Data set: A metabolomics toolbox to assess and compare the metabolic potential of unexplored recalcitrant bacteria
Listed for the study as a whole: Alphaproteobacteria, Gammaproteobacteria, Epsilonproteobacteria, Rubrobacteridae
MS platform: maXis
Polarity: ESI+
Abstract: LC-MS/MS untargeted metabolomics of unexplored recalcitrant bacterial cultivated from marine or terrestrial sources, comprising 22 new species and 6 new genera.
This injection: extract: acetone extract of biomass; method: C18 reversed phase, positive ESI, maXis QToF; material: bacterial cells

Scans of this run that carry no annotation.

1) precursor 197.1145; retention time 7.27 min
x = { 110.071,138.066,139.069,195.088 };
i = { 6,64,7,100 };

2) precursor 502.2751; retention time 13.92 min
x = { 199.134,502.277 };
i = { 15,100 };

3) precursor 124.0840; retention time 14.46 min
x = { 83.060,122.096,124.087 };
i = { 5,11,100 };

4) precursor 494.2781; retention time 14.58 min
x = { 199.133,200.137,494.277 };
i = { 32,5,100 };

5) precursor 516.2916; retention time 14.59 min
x = { 199.133,516.291 };
i = { 26,100 };

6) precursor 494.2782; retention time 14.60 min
x = { 199.133,494.278 };
i = { 28,100 };

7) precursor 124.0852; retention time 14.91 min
x = { 83.060,122.096,124.087 };
i = { 6,15,100 };

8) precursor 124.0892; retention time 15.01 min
x = { 83.060,122.097,124.087 };
i = { 4,13,100 };

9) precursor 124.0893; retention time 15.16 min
x = { 83.060,122.097,124.087 };
i = { 5,13,100 };

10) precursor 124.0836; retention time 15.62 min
x = { 83.060,122.097,124.087 };
i = { 6,18,100 };

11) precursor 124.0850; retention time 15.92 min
x = { 83.061,122.096,124.087 };
i = { 5,16,100 };

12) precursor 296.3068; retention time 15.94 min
x = { 90.976,296.307 };
i = { 4,100 };

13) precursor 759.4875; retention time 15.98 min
x = { 86.096,125.000,184.074,185.077,759.488 };
i = { 14,13,100,4,30 };

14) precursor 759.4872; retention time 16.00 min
x = { 86.096,125.000,184.074,185.077,759.487 };
i = { 16,10,100,5,41 };

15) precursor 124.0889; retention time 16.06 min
x = { 83.060,122.097,124.087 };
i = { 5,12,100 };

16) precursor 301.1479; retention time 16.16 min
x = { 171.006,245.078 };
i = { 28,100 };

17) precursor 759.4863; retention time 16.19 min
x = { 86.096,125.000,184.073,759.485 };
i = { 17,13,100,21 };

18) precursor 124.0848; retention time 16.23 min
x = { 83.060,122.096,124.087 };
i = { 4,14,100 };

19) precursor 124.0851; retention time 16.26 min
x = { 83.060,122.097,124.087 };
i = { 5,13,100 };

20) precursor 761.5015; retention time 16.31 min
x = { 86.096,125.000,184.073,185.076,761.499 };
i = { 16,12,100,6,32 };

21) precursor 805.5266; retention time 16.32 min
x = { 86.096,625.515,749.509,805.525 };
i = { 5,6,9,100 };

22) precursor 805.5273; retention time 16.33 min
x = { 86.096,146.982,625.516,749.505,805.527 };
i = { 6,5,5,7,100 };

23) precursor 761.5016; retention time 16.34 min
x = { 86.096,124.999,184.073,185.077,761.500 };
i = { 13,12,100,5,43 };

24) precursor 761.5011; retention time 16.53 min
x = { 86.096,125.000,184.073,185.078,761.501 };
i = { 13,11,100,6,73 };

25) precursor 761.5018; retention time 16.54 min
x = { 86.096,125.000,184.074,185.077,761.502 };
i = { 11,11,100,7,69 };

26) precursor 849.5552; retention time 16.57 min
x = { 849.555 };
i = { 100 };

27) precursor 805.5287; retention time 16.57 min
x = { 625.514,749.508,805.529 };
i = { 4,6,100 };

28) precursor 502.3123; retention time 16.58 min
x = { 307.264,500.298,500.799,502.312 };
i = { 9,6,4,100 };

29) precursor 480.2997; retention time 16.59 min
x = { 478.283,478.784,480.299 };
i = { 12,6,100 };

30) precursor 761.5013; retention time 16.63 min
x = { 86.096,125.000,184.073,185.076,761.500 };
i = { 10,11,88,5,100 };

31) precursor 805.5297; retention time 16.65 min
x = { 307.264,625.516,749.507,805.528 };
i = { 3,3,3,100 };

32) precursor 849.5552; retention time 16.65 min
x = { 849.555 };
i = { 100 };

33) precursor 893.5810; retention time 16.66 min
x = { 667.353,893.581 };
i = { 3,100 };

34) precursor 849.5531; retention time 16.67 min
x = { 849.555 };
i = { 100 };

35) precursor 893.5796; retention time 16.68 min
x = { 893.582 };
i = { 100 };

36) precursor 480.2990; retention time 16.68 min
x = { 480.299 };
i = { 100 };

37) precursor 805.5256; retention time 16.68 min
x = { 307.263,625.516,749.507,805.530 };
i = { 3,3,5,100 };

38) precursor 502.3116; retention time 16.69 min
x = { 307.264,502.312 };
i = { 6,100 };

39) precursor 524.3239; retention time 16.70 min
x = { 307.264,524.324 };
i = { 4,100 };

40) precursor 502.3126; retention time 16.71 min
x = { 307.263,371.273,502.311 };
i = { 6,4,100 };

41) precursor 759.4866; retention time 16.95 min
x = { 86.096,125.000,184.074,185.078,759.488 };
i = { 13,9,100,4,25 };

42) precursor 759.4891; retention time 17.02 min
x = { 86.096,125.000,184.074,185.078,759.486 };
i = { 13,14,100,6,23 };

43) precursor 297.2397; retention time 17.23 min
x = { 74.096,297.241 };
i = { 42,100 };

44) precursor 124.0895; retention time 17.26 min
x = { 83.060,122.097,124.087 };
i = { 4,12,100 };

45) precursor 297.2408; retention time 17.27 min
x = { 74.096,297.241 };
i = { 11,100 };

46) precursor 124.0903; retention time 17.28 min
x = { 83.060,122.096,124.087 };
i = { 5,13,100 };

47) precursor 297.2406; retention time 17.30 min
x = { 74.097,90.977,297.241 };
i = { 7,8,100 };

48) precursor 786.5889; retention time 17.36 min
x = { 86.096,125.000,184.074,185.077 };
i = { 14,12,100,6 };

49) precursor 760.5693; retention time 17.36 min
x = { 86.096,125.001,184.074,185.077 };
i = { 13,11,100,5 };

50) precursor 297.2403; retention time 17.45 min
x = { 74.096,297.241 };
i = { 11,100 };

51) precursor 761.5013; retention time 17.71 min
x = { 86.096,125.000,184.074,185.077,761.501 };
i = { 12,11,100,5,46 };

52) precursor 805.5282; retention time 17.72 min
x = { 86.097,146.982,625.518,749.508,805.528 };
i = { 4,3,5,11,100 };

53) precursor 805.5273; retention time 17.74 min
x = { 86.096,146.982,625.517,749.506,805.527 };
i = { 4,4,4,8,100 };

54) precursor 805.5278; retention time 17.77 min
x = { 86.097,146.982,625.518,749.508,750.510,805.528 };
i = { 5,6,7,13,3,100 };

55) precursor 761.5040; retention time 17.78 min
x = { 86.096,125.000,184.073,185.077,761.501 };
i = { 16,12,100,6,33 };

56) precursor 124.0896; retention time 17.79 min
x = { 83.060,122.096,124.087 };
i = { 5,16,100 };

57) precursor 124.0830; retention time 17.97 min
x = { 83.060,106.065,122.096,124.087 };
i = { 6,2,13,100 };

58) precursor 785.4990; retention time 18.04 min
x = { 86.096,125.000,184.073,185.077,785.501 };
i = { 13,13,100,4,13 };

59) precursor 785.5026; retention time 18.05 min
x = { 86.096,125.000,184.073,185.077,785.501 };
i = { 12,11,100,5,14 };

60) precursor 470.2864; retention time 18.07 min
x = { 470.284,470.786 };
i = { 100,59 };

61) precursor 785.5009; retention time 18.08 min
x = { 86.096,125.000,184.074,185.077,785.501 };
i = { 13,10,100,6,21 };

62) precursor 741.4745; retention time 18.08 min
x = { 741.475 };
i = { 100 };

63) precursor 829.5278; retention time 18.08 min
x = { 829.527 };
i = { 100 };

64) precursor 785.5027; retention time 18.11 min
x = { 86.096,125.000,184.073,185.077,785.501 };
i = { 14,13,100,5,13 };

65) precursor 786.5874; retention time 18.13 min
x = { 86.096,125.000,184.074,185.077 };
i = { 12,12,100,5 };

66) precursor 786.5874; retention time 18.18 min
x = { 86.096,125.000,184.073,185.077 };
i = { 12,10,100,5 };

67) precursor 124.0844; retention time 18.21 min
x = { 83.060,122.097,124.087 };
i = { 5,15,100 };

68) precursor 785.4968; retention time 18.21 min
x = { 86.096,125.000,184.073,185.077,785.501 };
i = { 15,13,100,5,12 };

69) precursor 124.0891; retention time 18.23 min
x = { 83.061,122.097,124.087 };
i = { 5,11,100 };

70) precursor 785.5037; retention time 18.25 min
x = { 86.096,125.000,184.074,185.077,785.501 };
i = { 15,13,100,4,12 };

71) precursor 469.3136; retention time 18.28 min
x = { 467.292,467.792,469.313 };
i = { 23,13,100 };

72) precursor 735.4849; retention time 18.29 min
x = { 184.073,305.247,735.486 };
i = { 11,5,100 };

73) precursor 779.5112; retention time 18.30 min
x = { 723.496,779.512 };
i = { 6,100 };

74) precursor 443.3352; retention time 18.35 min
x = { 443.334 };
i = { 100 };
